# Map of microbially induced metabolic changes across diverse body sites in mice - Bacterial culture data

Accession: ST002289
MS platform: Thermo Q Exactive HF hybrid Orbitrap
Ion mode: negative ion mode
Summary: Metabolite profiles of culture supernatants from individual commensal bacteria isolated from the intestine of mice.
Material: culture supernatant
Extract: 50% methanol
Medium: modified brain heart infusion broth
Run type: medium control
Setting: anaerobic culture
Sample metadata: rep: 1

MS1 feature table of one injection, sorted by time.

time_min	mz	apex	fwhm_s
6.74	230.809	1.6e4	10
6.74	638.515	1.1e4	4
6.74	551.908	1.0e4	7
6.75	300.045	3.7e4	7
6.75	84.009	3.5e4	13
6.75	215.867	2.9e4	8
6.75	224.026	2.5e4	6
6.75	324.911	2.3e4	3
6.75	564.582	1.6e4	9
6.75	248.032	1.6e4	5
6.75	450.706	1.3e4	7
6.75	323.075	1.2e4	7
6.75	257.113	1.1e4	6
6.75	368.734	1.0e4	12
6.76	160.803	5.4e4	5
6.76	92.935	1.8e4	9
6.76	147.044	1.4e4	6
6.76	524.595	1.2e4	7
6.76	162.825	1.0e4	7
6.77	94.942	5.6e4	6
6.77	160.879	5.6e4	4
6.77	162.877	5.2e4	5
6.77	162.799	5.0e4	5
6.77	183.847	5.0e4	5
6.77	112.962	3.8e4	6
6.77	185.844	3.0e4	5
6.77	164.874	2.5e4	7
6.77	358.003	1.2e4	7
6.78	92.944	8.3e4	4
6.78	291.940	3.5e4	6
6.78	82.972	3.4e4	4
6.78	204.042	2.9e4	5
6.78	92.933	1.4e4	10
6.78	377.121	1.4e4	2
6.78	512.659	1.3e4	8
6.78	555.902	1.1e4	8
6.79	279.108	8.6e4	5
6.79	300.119	5.4e4	4
6.79	452.703	2.7e4	9
6.79	633.323	2.3e4	9
6.79	341.145	2.2e4	5
6.79	336.095	2.1e4	4
6.79	390.059	2.0e4	12
6.79	470.674	1.9e4	9
6.79	317.040	1.8e4	4
6.79	418.751	1.4e4	7
6.79	168.875	1.3e4	8
6.79	176.888	1.2e4	14
6.79	261.079	1.2e4	6
6.79	525.246	1.2e4	6
6.80	336.787	8.9e4	11
6.80	294.802	7.8e4	14
6.80	330.202	6.9e4	6
6.80	346.815	6.8e4	7
6.80	222.867	6.4e4	14
6.80	292.805	5.5e4	14
6.80	338.784	5.2e4	13
6.80	334.790	5.1e4	12
6.80	366.178	4.3e4	5
6.80	237.100	3.9e4	4
6.80	352.761	3.9e4	12
6.80	296.799	3.5e4	14
6.80	394.745	3.0e4	13
6.80	396.742	2.9e4	11
6.80	360.792	2.7e4	6
6.80	556.311	2.5e4	11
6.80	489.270	2.3e4	7
6.80	468.677	2.3e4	10
6.80	340.781	2.1e4	7
6.80	392.748	1.9e4	9
6.80	321.074	1.6e4	14
6.80	357.213	1.5e4	4
6.80	329.126	1.5e4	4
6.80	456.698	1.4e4	7
6.80	239.097	1.3e4	3
6.80	408.722	1.2e4	12
6.80	517.184	1.2e4	8
6.80	398.739	1.2e4	11
6.80	368.175	1.2e4	4
6.80	472.671	1.2e4	11
6.80	393.189	1.1e4	3
6.80	388.160	1.0e4	3
6.81	453.192	4.7e4	4
6.81	317.032	3.0e4	5
6.81	364.786	1.3e4	7
6.81	271.084	1.3e4	4
6.81	92.935	1.0e4	7
6.82	315.035	6.8e4	5
6.82	337.017	3.5e4	6
6.82	282.822	2.3e4	9
6.82	279.058	2.2e4	8
6.82	420.748	1.7e4	7
6.82	446.020	1.2e4	8
6.82	68.014	1.1e4	12
6.82	448.017	1.1e4	6
6.83	417.216	7.5e4	6
6.83	235.108	7.1e4	5
6.83	419.205	6.1e4	4
6.83	290.854	5.7e4	7
6.83	404.774	2.6e4	7
6.83	430.776	2.3e4	6
6.83	406.771	2.0e4	8
6.83	499.145	1.9e4	5
6.83	394.975	1.5e4	5
6.83	498.764	1.4e4	8
6.83	464.729	1.3e4	6
6.83	351.108	1.2e4	4
6.83	372.993	1.2e4	4
6.83	422.745	1.2e4	8
6.83	475.174	1.2e4	3
6.83	130.874	1.2e4	11
6.83	474.758	1.1e4	3
6.83	432.774	1.0e4	4
6.83	470.764	1.0e4	6
6.84	265.987	1.0e5	6
6.84	112.963	9.8e4	8
6.84	257.956	8.0e4	3
6.84	441.187	8.0e4	5
6.84	312.863	7.6e4	9
6.84	293.149	7.3e4	6
6.84	356.844	6.1e4	8
6.84	188.045	5.6e4	5
6.84	344.818	4.2e4	8
6.84	414.803	3.2e4	7
6.84	586.239	3.1e4	8
6.84	348.812	2.9e4	8
6.84	372.818	2.6e4	8
6.84	358.841	2.3e4	6
6.84	412.806	2.1e4	8
6.84	325.064	2.0e4	9
6.84	440.805	2.0e4	8
6.84	174.864	1.9e4	15
6.84	190.042	1.9e4	4
6.84	306.828	1.9e4	8
6.84	92.920	1.8e4	18
6.84	164.909	1.7e4	15
6.84	416.800	1.6e4	7
6.84	402.777	1.5e4	9
6.84	462.732	1.4e4	9
6.84	428.779	1.4e4	7
6.84	74.962	1.4e4	12
6.84	472.761	1.3e4	8
6.84	501.142	1.3e4	4
6.84	488.735	1.3e4	7
6.84	324.019	1.2e4	10
6.84	328.837	1.1e4	10
6.84	216.035	1.1e4	4
6.84	588.236	1.1e4	8
6.85	354.847	6.9e4	8
6.85	364.197	5.3e4	3
6.85	61.988	3.8e4	13
6.85	267.984	3.7e4	6
6.85	310.149	3.5e4	3
6.85	370.821	2.8e4	8
6.85	482.790	1.6e4	6
6.85	509.174	1.5e4	5
6.85	480.793	1.3e4	6
6.85	322.152	1.1e4	6
6.85	426.828	1.1e4	8
6.85	540.748	1.0e4	5
6.86	225.060	1.0e5	13
6.86	283.163	7.4e4	3
6.86	113.007	7.1e4	7
6.86	451.215	6.5e4	5
6.86	388.062	4.9e4	18
6.86	227.139	3.7e4	21
6.86	422.834	3.2e4	8
6.86	146.982	2.7e4	10
6.86	318.119	1.6e4	3
6.86	415.200	1.4e4	18
6.86	141.967	1.2e4	9
6.87	459.226	8.8e4	12
6.87	111.020	6.6e4	4
6.87	155.009	6.5e4	4
6.87	103.960	4.3e4	17
6.87	157.870	4.2e4	3
6.87	256.901	3.1e4	12
6.87	382.847	3.0e4	6
6.87	300.883	2.7e4	8
6.87	247.111	2.5e4	9
6.87	438.808	2.3e4	6
6.87	519.202	1.7e4	5
6.87	112.977	1.5e4	10
6.87	347.046	1.3e4	8
6.87	142.981	1.2e4	7
6.89	364.876	1.0e5	7
6.89	366.873	6.6e4	7
6.89	314.860	5.5e4	8
6.89	432.863	5.2e4	7
6.89	286.176	4.8e4	8
6.89	380.850	4.0e4	7
6.89	448.837	3.3e4	6
6.89	424.831	3.1e4	8
6.89	450.834	2.3e4	7
6.89	336.166	1.9e4	5
6.89	229.155	1.8e4	12
6.89	492.819	1.8e4	6
6.89	516.824	1.7e4	7
6.89	374.831	1.5e4	7
6.89	508.792	1.1e4	5
